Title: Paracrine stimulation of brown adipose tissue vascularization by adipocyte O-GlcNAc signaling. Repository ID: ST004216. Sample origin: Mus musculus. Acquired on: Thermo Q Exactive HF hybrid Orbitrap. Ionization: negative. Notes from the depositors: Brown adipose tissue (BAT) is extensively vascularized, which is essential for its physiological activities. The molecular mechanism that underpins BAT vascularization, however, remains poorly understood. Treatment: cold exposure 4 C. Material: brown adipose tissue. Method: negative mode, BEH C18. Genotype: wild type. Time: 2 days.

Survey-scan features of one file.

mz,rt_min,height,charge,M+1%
278.924,11.77,2.0e4,-,-
896.557,11.79,1.7e4,-,-
346.912,11.79,1.5e4,-,-
143.035,11.81,1.9e4,-,-
750.532,11.83,2.3e4,1,46
732.500,11.83,1.4e4,-,-
844.537,11.84,2.9e4,1,45
926.579,11.84,1.9e4,1,51
776.548,11.86,1.4e5,1,45
232.044,11.87,3.3e5,-,-
688.495,11.88,1.7e4,-,-
909.553,11.89,1.8e4,-,-
143.035,11.89,1.7e4,-,-
165.019,11.92,3.5e5,-,-
720.500,11.93,8.8e4,1,49
830.594,11.93,3.9e4,-,-
986.539,11.93,2.9e4,1,53
918.551,11.94,7.7e4,1,48
815.508,11.94,1.9e4,-,-
747.520,11.96,1.9e5,1,43
898.486,11.96,5.9e4,1,54
831.598,11.96,2.3e4,-,-
966.475,11.96,1.8e4,1,57
817.505,11.96,1.8e4,1,41
234.039,11.96,1.7e4,-,-
830.498,11.97,1.7e5,1,49
84.725,11.97,3.9e4,-,-
853.582,11.98,1.8e4,-,-
742.541,11.98,1.4e4,1,50
769.506,12.01,8.4e4,-,-
572.482,12.01,4.3e4,1,40
599.501,12.01,2.8e4,1,40
820.470,12.01,1.8e4,-,-
582.511,12.02,1.3e5,1,38
446.376,12.03,1.5e4,-,-
836.540,12.04,1.9e4,-,-
834.531,12.05,1.2e5,-,-
861.554,12.07,1.4e4,-,-
835.534,12.08,6.1e4,-,-
746.515,12.09,3.3e4,-,-
